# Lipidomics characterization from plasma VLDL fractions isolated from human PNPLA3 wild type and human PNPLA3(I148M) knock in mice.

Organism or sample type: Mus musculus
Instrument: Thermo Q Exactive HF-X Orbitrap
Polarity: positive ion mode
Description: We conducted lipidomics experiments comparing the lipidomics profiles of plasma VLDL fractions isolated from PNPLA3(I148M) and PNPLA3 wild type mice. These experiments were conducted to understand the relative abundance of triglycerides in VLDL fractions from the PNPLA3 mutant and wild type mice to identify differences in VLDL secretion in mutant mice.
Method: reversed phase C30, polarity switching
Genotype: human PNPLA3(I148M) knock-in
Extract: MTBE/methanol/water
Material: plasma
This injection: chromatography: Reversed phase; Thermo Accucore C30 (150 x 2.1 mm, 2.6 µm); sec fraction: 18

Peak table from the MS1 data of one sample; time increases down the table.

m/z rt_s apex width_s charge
357.188 1522 3.6e5 7 -
372.199 1522 3.5e5 6 -
335.182 1522 3.5e5 10 -
324.177 1522 3.5e5 8 -
262.129 1522 3.5e5 6 -
307.176 1522 3.4e5 8 -
451.203 1522 3.3e5 5 -
249.207 1522 3.3e5 12 -
347.219 1522 3.3e5 12 -
295.956 1522 3.3e5 6 -
277.166 1522 3.2e5 11 -
305.197 1522 3.2e5 9 -
363.250 1522 3.2e5 11 -
291.181 1522 3.1e5 9 -
369.224 1522 3.0e5 4 -
267.144 1522 2.9e5 14 -
383.215 1522 2.9e5 4 -
340.932 1522 2.8e5 3 -
278.197 1522 2.8e5 8 -
392.994 1522 2.8e5 8 -
377.204 1522 2.8e5 8 -
212.114 1522 2.7e5 6 -
283.151 1522 2.7e5 9 -
266.124 1522 2.6e5 11 -
336.177 1522 2.6e5 12 -
391.245 1522 2.6e5 5 -
255.145 1522 2.5e5 51 -
224.889 1522 2.5e5 53 -
396.199 1522 2.5e5 5 -
342.188 1522 2.5e5 7 -
280.139 1522 2.4e5 8 -
379.208 1522 2.3e5 5 -
265.141 1522 2.3e5 11 -
218.108 1522 2.2e5 57 -
423.209 1522 2.1e5 7 -
387.323 1522 2.1e5 15 -
358.183 1522 2.0e5 4 -
435.208 1522 1.9e5 5 -
401.302 1522 1.9e5 22 -
294.192 1522 1.9e5 6 -
285.155 1522 1.9e5 6 -
347.194 1522 1.8e5 19 -
247.155 1523 4.9e5 7 -
439.204 1523 4.9e5 5 -
409.231 1523 4.6e5 6 -
289.117 1523 4.5e5 61 -
295.151 1523 4.3e5 8 -
381.236 1523 4.3e5 8 -
368.203 1523 4.1e5 6 -
411.210 1523 4.0e5 7 -
395.215 1523 4.0e5 9 -
354.187 1523 4.0e5 8 -
321.239 1523 3.9e5 23 -
220.935 1523 3.9e5 6 -
219.160 1523 3.9e5 13 -
338.193 1523 3.8e5 6 -
210.106 1523 3.8e5 9 -
261.171 1523 3.7e5 14 -
291.156 1523 3.6e5 15 -
307.224 1523 3.6e5 16 -
467.235 1523 3.6e5 5 -
393.199 1523 3.4e5 8 -
439.241 1523 3.4e5 6 -
382.183 1523 3.2e5 7 -
236.151 1523 3.1e5 14 -
437.225 1523 3.1e5 8 -
264.182 1523 3.0e5 12 -
407.215 1523 2.9e5 6 -
266.161 1523 2.9e5 9 -
379.245 1523 2.9e5 10 -
465.219 1523 2.9e5 5 -
340.172 1523 2.9e5 7 -
247.192 1523 2.9e5 9 -
365.229 1523 2.8e5 13 -
233.176 1523 2.8e5 14 -
204.957 1523 2.8e5 6 -
285.192 1523 2.8e5 14 -
263.161 1523 2.7e5 13 -
384.199 1523 2.7e5 4 -
250.130 1523 2.6e5 11 -
348.177 1523 2.6e5 5 -
272.135 1523 2.3e5 6 -
317.193 1523 2.2e5 34 -
382.220 1523 2.1e5 5 -
243.019 1523 2.1e5 17 -
366.188 1523 2.0e5 5 -
225.033 1523 2.0e5 4 -
225.207 1523 2.0e5 13 -
397.231 1523 1.9e5 8 -
214.191 1523 1.8e5 6 -
280.097 1524 4.2e5 30 -
351.250 1524 4.1e5 19 -
331.224 1524 3.9e5 20 -
307.150 1524 3.7e5 11 -
277.069 1524 3.5e5 11 -
273.086 1524 3.1e5 11 -
250.166 1524 3.1e5 12 -
333.203 1524 3.0e5 11 -
349.209 1524 3.0e5 8 -
305.172 1524 2.9e5 12 -
